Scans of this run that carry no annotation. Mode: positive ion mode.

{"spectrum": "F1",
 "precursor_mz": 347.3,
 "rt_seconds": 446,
 "mz": [347.4,347.3,347.2,347.1,345.2,329.3,327.6,303.2,295.1,286.9,220.1,190.1,179.4,163.1],
 "ab": [9,100,12,8,47,8,8,9,7,7,7,7,7,7]}

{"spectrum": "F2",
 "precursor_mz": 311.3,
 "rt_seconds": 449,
 "mz": [311.3,311.1,309.3,309.1,291.3,263.2,248.9,235.1,208.2,193.8,139.1,137.1,118.9,110.1],
 "ab": [100,8,8,11,7,8,9,8,7,8,10,8,7,7]}

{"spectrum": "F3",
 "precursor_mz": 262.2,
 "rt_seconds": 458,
 "mz": [262.2,260.1,249.6,249.1,243.2,242.2,242.1,199.0,196.0,164.1,159.0,148.6,100.1,56.4],
 "ab": [100,7,8,7,8,8,7,8,9,8,7,8,7,8]}

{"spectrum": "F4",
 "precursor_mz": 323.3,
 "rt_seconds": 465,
 "mz": [323.3,323.2,321.2,307.2,299.9,282.2,264.7,261.2,223.2,209.1,167.1,139.1,123.1,122.0],
 "ab": [100,8,7,6,7,5,5,5,5,5,7,5,5,5]}

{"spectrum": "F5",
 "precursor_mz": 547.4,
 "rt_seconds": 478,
 "mz": [547.4,545.4,545.3,472.1,330.2,329.2,329.1,315.2,314.4,312.2,311.2,294.2,293.2,262.3],
 "ab": [25,5,5,5,5,24,7,6,5,27,100,23,80,5]}

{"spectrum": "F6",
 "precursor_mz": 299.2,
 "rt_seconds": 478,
 "mz": [299.2,288.9,257.2,256.2,256.2,238.2,237.2,220.2,200.9,164.1,157.1,140.1,121.1,92.9],
 "ab": [100,6,6,7,6,6,8,11,6,6,7,8,6,6]}

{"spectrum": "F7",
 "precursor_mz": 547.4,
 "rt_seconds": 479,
 "mz": [547.4,547.3,545.4,330.2,329.2,315.2,313.2,312.2,311.2,294.2,293.2,246.3,206.7,198.1],
 "ab": [19,4,6,6,22,4,7,16,100,13,69,4,4,3]}

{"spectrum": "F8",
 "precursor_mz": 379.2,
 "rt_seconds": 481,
 "mz": [379.3,379.2,356.7,339.2,312.2,311.2,301.2,299.2,294.2,293.2,269.0,264.9,238.9,173.0],
 "ab": [12,88,8,13,29,100,8,21,11,49,8,9,9,8]}

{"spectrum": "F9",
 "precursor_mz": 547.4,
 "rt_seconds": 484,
 "mz": [547.4,545.4,528.0,347.3,329.2,312.2,311.2,295.2,294.2,293.2,258.2,210.1,107.1,82.2],
 "ab": [46,100,11,10,21,14,86,11,26,55,13,11,10,11]}

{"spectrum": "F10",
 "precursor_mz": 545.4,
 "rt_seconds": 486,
 "mz": [545.4,536.4,535.8,489.1,428.3,330.2,317.0,314.4,311.2,300.2,299.2,293.2,129.1,89.2],
 "ab": [100,10,11,10,9,12,13,9,17,11,9,42,11,9]}

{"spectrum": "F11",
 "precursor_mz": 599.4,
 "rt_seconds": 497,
 "mz": [599.4,355.2,339.2,338.2,337.2,323.2,321.2,320.2,319.2,305.2,284.0,267.4,128.0,49.4],
 "ab": [15,12,7,38,100,7,12,25,88,5,5,5,5,6]}

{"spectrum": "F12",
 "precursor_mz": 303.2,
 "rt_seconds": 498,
 "mz": [303.2,303.2,303.1,301.1,274.9,263.2,187.1,180.2,169.1,151.1,109.8,99.1,85.2,70.3],
 "ab": [100,4,5,6,4,4,4,4,6,4,4,4,4,4]}

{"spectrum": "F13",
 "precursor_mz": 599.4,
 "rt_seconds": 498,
 "mz": [599.4,464.4,356.2,355.2,339.2,338.2,337.2,321.2,320.2,319.2,303.2,294.7,267.7,161.2],
 "ab": [7,3,4,3,7,21,100,3,20,67,6,4,3,3]}

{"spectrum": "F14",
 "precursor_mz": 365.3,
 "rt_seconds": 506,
 "mz": [365.3,348.3,347.3,337.2,320.2,319.2,263.2,262.1,251.2,227.0,222.2,193.1,159.0,149.1],
 "ab": [70,14,24,44,28,35,100,14,23,19,18,24,16,31]}

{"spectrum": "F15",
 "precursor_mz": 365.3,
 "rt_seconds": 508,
 "mz": [365.3,365.1,347.3,338.2,337.2,319.2,264.2,263.2,262.1,235.1,227.0,222.2,193.1,184.0],
 "ab": [68,8,14,8,22,17,12,100,7,10,8,13,9,7]}

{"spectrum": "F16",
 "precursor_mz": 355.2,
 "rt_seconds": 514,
 "mz": [355.2,353.7,353.3,332.2,297.3,297.1,288.9,282.2,252.9,216.1,181.2,169.6,165.0,95.2],
 "ab": [100,3,10,3,3,3,8,3,3,3,3,3,3,3]}

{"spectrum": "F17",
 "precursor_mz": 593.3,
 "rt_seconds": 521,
 "mz": [593.3,593.2,565.3,562.4,535.3,534.3,533.3,520.2,505.2,492.3,473.2,461.2,460.2,445.2],
 "ab": [100,2,2,2,2,10,12,2,5,2,2,2,4,2]}

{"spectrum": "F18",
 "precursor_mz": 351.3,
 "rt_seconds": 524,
 "mz": [351.3,349.3,349.2,333.3,331.5,331.3,331.2,329.1,313.2,306.5,299.2,213.0,195.1,123.0],
 "ab": [100,9,8,14,6,10,8,6,6,5,6,5,5,5]}

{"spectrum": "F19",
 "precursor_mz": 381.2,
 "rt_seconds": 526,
 "mz": [381.2,381.0,361.3,352.2,319.1,314.9,313.2,305.9,297.1,295.2,281.2,254.8,174.1,88.1],
 "ab": [100,8,17,7,8,8,13,8,8,16,10,7,8,8]}

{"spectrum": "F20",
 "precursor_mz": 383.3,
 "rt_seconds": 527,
 "mz": [383.3,383.3,383.2,381.3,381.2,356.3,347.2,339.2,318.2,313.2,313.2,295.2,258.2,201.3],
 "ab": [100,29,8,4,25,4,4,5,4,6,4,6,4,4]}

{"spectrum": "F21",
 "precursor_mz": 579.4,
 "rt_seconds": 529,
 "mz": [579.4,577.9,577.3,573.5,521.3,335.2,326.2,302.2,301.2,300.8,299.1,292.3,195.1,193.1],
 "ab": [77,15,11,9,11,9,15,24,100,9,11,13,10,10]}

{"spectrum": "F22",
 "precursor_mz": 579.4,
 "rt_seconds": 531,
 "mz": [579.4,577.3,576.4,445.3,441.9,413.6,340.4,303.2,302.2,301.3,301.2,239.2,225.1,145.2],
 "ab": [88,6,5,4,3,3,3,6,40,5,100,4,3,4]}

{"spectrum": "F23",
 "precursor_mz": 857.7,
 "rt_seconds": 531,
 "mz": [857.7,855.7,853.6,684.3,607.3,579.4,436.3,357.2,302.2,301.9,301.2,235.1,177.1,59.8],
 "ab": [57,5,6,5,6,7,5,5,38,5,100,8,5,6]}

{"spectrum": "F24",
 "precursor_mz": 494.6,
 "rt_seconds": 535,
 "mz": [494.6,494.3,456.3,451.3,451.2,427.2,361.2,313.2,262.1,223.7,218.2,211.1,125.1,64.0],
 "ab": [100,13,9,9,10,10,9,8,8,10,9,9,9,13]}

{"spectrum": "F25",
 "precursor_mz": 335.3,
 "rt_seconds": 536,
 "mz": [335.3,335.2,335.1,332.2,331.2,313.2,312.7,312.2,303.2,295.2,294.2,285.2,259.3,257.2],
 "ab": [100,9,5,5,9,32,5,4,14,17,18,14,4,13]}

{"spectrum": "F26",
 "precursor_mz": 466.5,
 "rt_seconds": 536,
 "mz": [466.5,464.3,463.3,421.9,358.1,319.3,308.5,302.2,301.2,268.8,245.1,199.1,186.9,119.0],
 "ab": [100,8,12,9,9,8,8,8,11,8,8,10,9,11]}

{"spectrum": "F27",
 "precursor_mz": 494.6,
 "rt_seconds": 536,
 "mz": [494.6,492.4,465.4,453.2,452.3,449.3,397.2,332.8,331.2,325.2,320.2,263.3,261.1,177.1],
 "ab": [100,8,9,9,7,7,7,6,10,7,6,7,7,8]}

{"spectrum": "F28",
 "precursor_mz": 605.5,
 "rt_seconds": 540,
 "mz": [603.5,603.4,586.4,536.3,535.3,534.3,533.3,340.2,339.2,328.2,327.2,322.2,321.2,157.3],
 "ab": [29,19,13,18,16,21,15,35,89,14,100,34,64,13]}

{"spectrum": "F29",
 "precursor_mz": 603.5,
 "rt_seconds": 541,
 "mz": [603.5,569.6,535.3,534.3,533.3,447.2,357.2,340.2,339.2,327.2,322.2,321.2,307.2,153.1],
 "ab": [33,14,37,15,46,20,24,46,100,17,26,75,12,13]}

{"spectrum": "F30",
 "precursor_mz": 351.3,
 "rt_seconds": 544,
 "mz": [351.3,351.2,351.2,349.3,349.2,313.3,303.3,302.3,295.3,274.2,261.2,204.5,181.2,142.2],
 "ab": [39,11,13,100,18,9,14,14,9,8,8,8,9,9]}

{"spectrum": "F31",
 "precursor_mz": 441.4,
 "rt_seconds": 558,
 "mz": [441.4,441.4,441.2,439.3,411.0,397.3,380.5,374.8,368.1,359.2,276.1,239.7,226.1,191.9],
 "ab": [4,100,4,4,4,4,3,4,4,3,4,3,3,3]}

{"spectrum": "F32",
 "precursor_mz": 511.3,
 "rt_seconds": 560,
 "mz": [511.3,511.2,509.7,509.6,509.2,508.7,508.6,490.5,470.1,328.7,315.2,243.9,226.9,170.4],
 "ab": [100,6,9,14,8,5,25,5,5,7,11,7,6,6]}

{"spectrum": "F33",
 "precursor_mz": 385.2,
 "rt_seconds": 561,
 "mz": [385.3,385.2,383.3,383.3,382.4,382.3,346.3,335.1,322.0,316.2,315.2,303.9,273.0,230.2],
 "ab": [10,100,27,15,13,7,7,8,7,16,36,7,7,7]}

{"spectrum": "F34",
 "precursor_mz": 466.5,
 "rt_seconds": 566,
 "mz": [466.7,466.5,466.3,428.3,426.9,413.6,403.3,402.3,316.2,313.1,246.1,230.5,149.9,91.9],
 "ab": [2,100,3,2,2,3,2,2,2,2,2,2,2,2]}

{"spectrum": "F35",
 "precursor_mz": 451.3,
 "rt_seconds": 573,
 "mz": [451.3,451.3,448.3,423.3,417.3,408.3,383.2,368.3,322.6,237.0,200.2,130.1,125.1,48.7],
 "ab": [100,7,7,8,8,9,7,9,8,8,9,7,9,8]}

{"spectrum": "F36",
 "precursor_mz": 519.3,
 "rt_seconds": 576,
 "mz": [519.3,516.4,489.3,479.4,411.2,401.3,385.5,290.6,270.3,263.1,227.0,205.1,205.0,121.1],
 "ab": [75,77,85,66,85,68,66,86,78,100,71,66,95,77]}

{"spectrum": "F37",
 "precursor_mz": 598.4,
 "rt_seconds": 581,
 "mz": [598.4,595.9,595.4,558.8,529.4,529.4,525.3,498.9,430.9,394.9,294.9,226.9,214.1,197.1],
 "ab": [100,19,9,9,9,8,8,8,12,8,8,12,11,8]}

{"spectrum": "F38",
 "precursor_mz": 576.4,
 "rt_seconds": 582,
 "mz": [576.4,574.5,574.4,574.1,573.9,573.4,567.8,480.5,442.9,362.2,336.8,306.9,241.2,226.9],
 "ab": [100,4,8,4,8,5,4,6,4,4,4,5,4,5]}

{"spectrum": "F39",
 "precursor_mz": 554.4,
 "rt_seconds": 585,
 "mz": [554.4,552.4,552.4,543.9,461.4,460.4,452.3,352.9,329.3,314.2,285.2,177.1,157.1,119.1],
 "ab": [100,13,9,9,8,10,6,6,7,7,6,6,6,6]}

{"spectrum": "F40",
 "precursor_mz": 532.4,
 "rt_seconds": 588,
 "mz": [532.4,532.3,530.4,529.9,529.4,529.4,521.9,521.4,495.2,465.2,463.1,397.2,329.3,210.6],
 "ab": [100,7,9,5,6,9,7,5,6,6,6,6,6,5]}

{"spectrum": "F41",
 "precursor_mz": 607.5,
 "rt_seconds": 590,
 "mz": [607.5,605.5,605.4,605.4,605.3,602.7,589.5,575.2,534.4,533.4,450.4,277.2,265.2,95.0],
 "ab": [100,12,10,9,20,9,10,9,20,39,10,9,10,9]}

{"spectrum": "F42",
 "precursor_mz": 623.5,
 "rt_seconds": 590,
 "mz": [623.5,623.3,621.5,621.4,620.6,492.9,476.3,475.3,451.3,265.2,257.1,235.2,204.1,151.1],
 "ab": [100,13,11,13,20,10,10,25,13,10,10,10,10,14]}

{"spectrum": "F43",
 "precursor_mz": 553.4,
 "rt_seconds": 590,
 "mz": [553.4,553.4,553.3,551.3,550.6,550.4,544.6,510.3,385.2,317.2,265.2,207.1,191.2,177.1],
 "ab": [11,24,11,100,9,6,6,6,8,6,6,6,6,7]}

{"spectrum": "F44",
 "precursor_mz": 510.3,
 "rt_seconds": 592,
 "mz": [510.6,510.5,510.3,508.6,508.4,508.4,507.4,507.3,499.4,357.5,308.9,226.9,185.1,137.1],
 "ab": [6,5,100,65,5,10,5,7,5,5,5,6,6,5]}

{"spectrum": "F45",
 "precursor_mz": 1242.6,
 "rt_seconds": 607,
 "mz": [1102.9,744.7,721.6,699.2,643.3,634.9,623.3,622.3,621.3,620.6,620.2,479.2,397.2,349.2],
 "ab": [9,11,9,10,11,10,16,34,100,10,11,9,9,10]}

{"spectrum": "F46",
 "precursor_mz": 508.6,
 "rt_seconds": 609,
 "mz": [508.6,507.1,472.2,439.2,380.8,341.1,323.8,306.9,226.9,211.8,207.1,200.1,137.1,45.5],
 "ab": [100,9,10,9,12,8,8,29,9,9,10,9,9,8]}

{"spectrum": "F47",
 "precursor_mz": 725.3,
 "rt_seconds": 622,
 "mz": [721.5,698.3,697.3,686.4,681.3,680.3,679.3,659.3,658.3,657.3,644.4,633.2,539.3,232.9],
 "ab": [6,7,8,7,11,14,37,13,82,100,6,7,9,6]}

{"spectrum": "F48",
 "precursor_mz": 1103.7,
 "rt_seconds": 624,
 "mz": [879.4,829.7,680.3,660.3,659.3,658.3,657.3,657.0,636.3,635.3,457.8,430.9,362.9,227.0],
 "ab": [8,8,8,12,12,30,100,8,23,41,8,9,13,12]}

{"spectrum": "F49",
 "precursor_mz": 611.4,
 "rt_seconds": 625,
 "mz": [611.4,609.5,583.8,576.9,576.4,498.9,379.9,337.9,336.9,322.0,311.9,297.1,159.0,146.1],
 "ab": [100,11,14,18,13,12,14,13,27,14,12,15,13,13]}

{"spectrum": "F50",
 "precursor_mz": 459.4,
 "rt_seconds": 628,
 "mz": [459.4,459.3,456.4,423.8,417.9,401.3,326.9,320.9,235.1,226.9,191.1,185.0,141.2,108.2],
 "ab": [100,12,7,7,7,7,8,8,7,8,10,9,7,9]}

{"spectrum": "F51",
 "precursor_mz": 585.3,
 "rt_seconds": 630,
 "mz": [585.3,585.2,582.9,582.4,566.0,553.4,539.5,453.6,388.2,333.2,325.4,311.9,303.2,263.1],
 "ab": [100,6,17,9,6,7,7,6,6,6,6,6,6,6]}

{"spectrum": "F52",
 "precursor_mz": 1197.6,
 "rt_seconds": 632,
 "mz": [657.3,637.3,636.3,635.3,634.3,565.3,565.2,564.3,564.2,563.3,562.3,561.3,362.9,227.0],
 "ab": [7,8,44,83,4,14,4,43,4,100,4,4,7,7]}

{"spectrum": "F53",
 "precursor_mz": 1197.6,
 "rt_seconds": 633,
 "mz": [762.2,657.3,638.3,637.3,636.3,635.3,585.3,566.3,564.3,563.3,562.3,561.3,294.9,227.0],
 "ab": [3,4,5,9,28,55,7,4,34,100,9,5,4,8]}

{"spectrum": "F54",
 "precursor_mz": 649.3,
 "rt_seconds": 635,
 "mz": [649.4,649.3,647.4,620.3,588.3,576.3,575.3,549.3,548.3,547.3,447.9,430.9,227.0,159.0],
 "ab": [4,100,9,4,5,6,13,4,4,5,5,4,5,5]}

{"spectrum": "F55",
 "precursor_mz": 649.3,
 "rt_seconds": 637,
 "mz": [649.3,647.4,620.3,576.3,575.3,561.3,548.3,547.3,524.8,474.2,444.9,430.9,227.0,159.0],
 "ab": [100,8,4,9,15,4,6,9,5,4,5,5,5,6]}

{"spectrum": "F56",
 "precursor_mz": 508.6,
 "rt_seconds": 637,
 "mz": [508.6,506.6,506.2,484.6,467.8,458.9,442.9,380.2,369.0,308.9,306.9,257.3,256.9,242.3],
 "ab": [100,11,8,7,9,8,7,7,8,8,7,7,8,14]}

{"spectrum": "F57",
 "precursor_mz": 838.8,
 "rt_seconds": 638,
 "mz": [838.9,836.6,835.6,800.7,770.9,704.9,702.9,567.9,566.9,498.9,430.9,362.9,344.0,227.0],
 "ab": [31,29,34,13,15,16,71,18,48,29,53,44,13,100]}

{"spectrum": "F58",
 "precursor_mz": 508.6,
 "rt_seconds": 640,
 "mz": [508.6,506.8,506.6,506.3,505.4,469.4,441.3,371.2,362.9,354.4,306.9,227.0,219.9,156.0],
 "ab": [100,5,7,6,5,7,6,14,6,5,8,11,5,6]}

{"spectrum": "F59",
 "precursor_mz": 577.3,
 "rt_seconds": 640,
 "mz": [577.3,575.4,575.4,574.4,563.3,549.3,549.3,548.3,461.2,447.2,362.9,306.9,282.3,226.9],
 "ab": [100,10,10,10,8,16,10,8,17,14,11,11,8,16]}

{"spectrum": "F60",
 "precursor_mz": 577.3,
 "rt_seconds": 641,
 "mz": [577.3,575.4,551.4,550.3,549.3,549.3,548.3,461.2,448.2,447.2,447.2,406.9,241.2,227.0],
 "ab": [100,12,10,13,10,16,26,26,13,13,11,11,10,14]}

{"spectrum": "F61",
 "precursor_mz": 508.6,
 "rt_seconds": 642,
 "mz": [508.6,508.4,508.4,506.4,470.4,469.4,465.4,441.3,439.3,436.4,338.6,306.9,274.9,256.3],
 "ab": [100,7,12,10,7,15,8,6,7,6,6,7,7,8]}

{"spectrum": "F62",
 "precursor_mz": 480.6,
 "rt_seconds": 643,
 "mz": [480.7,480.6,478.0,434.7,431.6,408.2,342.9,337.2,277.2,272.0,271.3,260.1,255.3,192.1],
 "ab": [5,100,5,5,5,5,5,5,6,5,5,5,6,5]}

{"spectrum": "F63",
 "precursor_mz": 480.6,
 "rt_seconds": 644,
 "mz": [480.6,480.4,478.4,478.3,478.2,450.2,446.1,441.3,412.1,371.2,358.9,343.1,309.6,279.4],
 "ab": [100,3,5,3,3,3,3,3,2,4,2,3,3,3]}

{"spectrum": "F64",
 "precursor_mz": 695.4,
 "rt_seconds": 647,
 "mz": [695.4,693.5,693.3,650.3,649.3,623.4,622.3,621.3,532.8,484.5,437.2,430.9,229.1,227.0],
 "ab": [100,11,9,11,12,10,9,24,9,9,9,10,9,28]}

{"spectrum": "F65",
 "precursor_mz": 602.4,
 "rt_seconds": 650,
 "mz": [602.4,600.3,584.4,584.4,558.4,558.2,447.2,430.9,382.8,346.1,227.0,184.9,159.0,149.1],
 "ab": [100,15,10,14,10,11,9,10,10,14,25,13,16,10]}

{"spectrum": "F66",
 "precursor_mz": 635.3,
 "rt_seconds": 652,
 "mz": [635.3,633.5,633.4,563.3,562.3,561.3,534.3,461.2,460.2,433.2,430.9,362.9,227.0,159.0],
 "ab": [100,18,11,26,12,58,14,16,21,13,43,54,49,45]}

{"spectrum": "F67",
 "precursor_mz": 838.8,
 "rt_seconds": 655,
 "mz": [835.8,770.8,702.9,634.9,567.9,566.9,430.9,363.2,362.9,294.9,278.6,227.0,193.0,159.0],
 "ab": [11,22,33,29,14,41,22,13,13,14,14,100,11,12]}

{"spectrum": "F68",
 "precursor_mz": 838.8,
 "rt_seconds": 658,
 "mz": [771.9,770.8,702.9,634.9,566.9,503.0,498.9,498.0,430.9,362.9,294.9,227.0,167.4,159.0],
 "ab": [21,11,37,15,22,15,20,11,35,19,12,100,12,23]}

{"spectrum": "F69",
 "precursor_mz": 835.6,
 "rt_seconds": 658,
 "mz": [835.6,762.9,702.9,634.9,566.9,498.9,475.3,430.9,388.9,363.2,227.0,159.0,67.0,46.3],
 "ab": [27,12,19,10,33,12,7,10,7,9,100,16,7,8]}

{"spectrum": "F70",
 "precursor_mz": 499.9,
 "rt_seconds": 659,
 "mz": [497.6,497.4,497.3,496.8,496.6,362.9,320.9,245.0,229.0,227.0,223.1,184.9,163.1,159.0],
 "ab": [13,8,9,14,19,53,9,9,9,100,9,19,9,46]}

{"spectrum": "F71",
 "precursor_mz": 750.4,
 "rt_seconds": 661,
 "mz": [750.4,747.8,746.8,713.4,712.4,711.4,710.4,709.4,695.4,694.4,693.3,653.3,344.2,227.0],
 "ab": [6,4,4,4,33,57,65,100,5,4,12,4,4,7]}

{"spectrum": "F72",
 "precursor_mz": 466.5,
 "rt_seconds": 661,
 "mz": [466.6,466.5,466.5,466.3,391.4,352.8,341.0,298.3,286.3,265.1,254.5,226.9,194.0,159.0],
 "ab": [5,100,5,10,9,6,5,5,5,5,6,8,5,5]}

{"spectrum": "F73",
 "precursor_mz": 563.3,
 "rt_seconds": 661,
 "mz": [563.3,561.5,561.4,561.3,560.6,560.3,535.3,447.2,433.2,430.9,362.9,265.2,227.0,159.0],
 "ab": [100,15,14,16,15,11,26,13,19,41,39,11,48,15]}

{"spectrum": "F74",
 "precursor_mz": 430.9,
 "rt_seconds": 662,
 "mz": [431.3,429.2,362.9,331.2,294.9,265.8,228.0,227.0,160.0,159.0,150.8,110.5,54.1,46.6],
 "ab": [8,9,6,6,15,6,6,100,7,18,7,6,6,6]}

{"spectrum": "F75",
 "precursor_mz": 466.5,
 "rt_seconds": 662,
 "mz": [466.5,466.3,464.5,460.7,443.2,430.8,364.7,352.8,352.2,267.0,243.3,242.3,174.4,52.4],
 "ab": [100,12,10,7,6,6,7,6,6,6,6,6,7,7]}

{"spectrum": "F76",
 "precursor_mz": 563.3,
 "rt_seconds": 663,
 "mz": [563.3,561.3,560.4,536.3,535.3,435.2,430.9,362.9,294.9,235.1,227.0,226.9,159.0,133.1],
 "ab": [100,13,13,10,32,12,41,61,13,9,37,9,21,16]}

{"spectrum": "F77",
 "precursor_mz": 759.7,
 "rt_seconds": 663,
 "mz": [721.2,624.8,509.4,453.2,392.4,392.1,391.4,389.3,330.2,295.9,284.8,253.1,242.4,227.0],
 "ab": [7,12,8,7,21,7,100,7,7,9,8,8,7,19]}

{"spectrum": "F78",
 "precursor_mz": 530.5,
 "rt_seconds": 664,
 "mz": [530.5,530.3,528.5,528.3,470.2,457.4,439.4,368.6,357.2,262.6,227.0,181.4,159.0,143.3],
 "ab": [100,11,10,10,11,11,12,11,10,11,41,13,18,10]}

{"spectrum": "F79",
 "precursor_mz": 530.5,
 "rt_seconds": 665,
 "mz": [530.5,530.2,528.6,528.5,528.4,528.2,474.6,474.5,463.4,227.0,195.6,159.0,137.4,51.6],
 "ab": [100,6,9,6,6,8,7,7,6,37,6,18,7,7]}

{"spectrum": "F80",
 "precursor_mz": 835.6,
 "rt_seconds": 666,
 "mz": [835.6,833.6,770.8,702.9,566.9,498.9,434.9,430.9,364.2,362.9,323.2,294.9,227.0,159.0],
 "ab": [15,11,13,33,17,11,9,28,13,12,10,21,100,12]}

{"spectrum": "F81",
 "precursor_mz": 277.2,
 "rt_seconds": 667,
 "mz": [277.2,277.1,275.2,275.2,255.7,255.1,254.1,246.1,220.0,214.0,169.1,154.7,136.1,96.5],
 "ab": [100,17,6,6,9,6,7,7,7,7,7,7,8,8]}

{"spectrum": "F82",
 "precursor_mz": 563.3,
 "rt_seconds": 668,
 "mz": [563.4,563.3,561.5,561.4,560.4,535.3,430.9,421.3,363.3,362.9,294.9,227.0,203.1,159.0],
 "ab": [9,64,13,17,7,9,44,7,9,39,20,100,9,11]}

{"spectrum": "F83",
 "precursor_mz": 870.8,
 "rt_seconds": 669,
 "mz": [651.8,645.6,634.9,566.9,508.5,498.9,439.6,430.9,362.9,228.0,227.0,159.0,130.0,119.9],
 "ab": [9,10,10,13,9,10,11,20,32,11,100,17,9,10]}

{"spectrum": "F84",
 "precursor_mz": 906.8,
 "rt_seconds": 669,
 "mz": [906.7,903.6,771.9,770.9,702.9,635.9,634.9,566.9,498.9,430.9,363.9,362.9,294.9,227.0],
 "ab": [9,11,10,49,28,10,47,23,19,19,12,26,10,100]}

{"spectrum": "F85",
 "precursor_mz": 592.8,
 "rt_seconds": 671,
 "mz": [592.4,590.4,589.4,562.9,553.3,498.3,497.3,497.2,488.3,441.2,388.8,330.8,252.9,125.3],
 "ab": [7,7,10,6,22,50,100,6,5,9,6,5,8,6]}

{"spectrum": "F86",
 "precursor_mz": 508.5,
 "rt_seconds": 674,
 "mz": [508.5,353.5,325.3,313.3,288.8,285.3,284.3,257.3,256.3,242.3,230.9,166.2,116.4,100.1],
 "ab": [100,3,3,3,3,3,6,3,11,3,5,3,3,3]}

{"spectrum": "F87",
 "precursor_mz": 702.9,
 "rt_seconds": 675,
 "mz": [702.9,699.5,699.0,670.0,634.9,566.9,498.9,431.9,430.9,363.9,362.9,294.9,226.9,159.0],
 "ab": [5,5,4,5,8,13,15,15,100,4,15,10,38,12]}

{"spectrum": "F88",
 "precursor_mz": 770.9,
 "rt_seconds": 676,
 "mz": [770.9,634.9,568.9,566.9,499.9,498.9,430.9,362.9,304.2,263.1,227.0,217.1,200.6,159.0],
 "ab": [15,29,13,32,18,45,32,12,12,27,100,12,12,31]}

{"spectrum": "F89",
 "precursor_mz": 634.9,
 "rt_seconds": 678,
 "mz": [634.9,634.9,632.5,498.9,482.5,432.9,430.9,430.8,416.5,364.9,362.9,294.9,227.0,159.0],
 "ab": [5,4,5,21,5,5,59,6,4,5,100,7,77,29]}

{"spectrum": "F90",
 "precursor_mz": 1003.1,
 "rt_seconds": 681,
 "mz": [557.8,512.3,495.6,494.6,480.5,456.9,430.9,388.9,362.9,361.2,262.3,228.0,227.0,184.9],
 "ab": [10,8,17,100,9,9,12,12,25,9,9,9,37,10]}

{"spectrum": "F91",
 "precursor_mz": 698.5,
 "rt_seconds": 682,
 "mz": [698.5,566.9,498.9,431.9,430.9,362.9,353.2,295.0,294.9,227.0,159.0,146.1,113.2,82.0],
 "ab": [30,54,16,14,48,20,17,11,12,100,15,11,10,11]}

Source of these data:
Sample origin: Cyanobacteria
MS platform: maXis
Study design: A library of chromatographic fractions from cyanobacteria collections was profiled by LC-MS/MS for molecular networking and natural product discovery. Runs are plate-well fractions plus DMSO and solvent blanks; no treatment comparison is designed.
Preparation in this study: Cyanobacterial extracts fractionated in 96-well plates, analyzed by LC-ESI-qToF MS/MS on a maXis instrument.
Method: LC-ESI-qToF MS/MS, maXis
Dataset: Cyanobacteria
MassIVE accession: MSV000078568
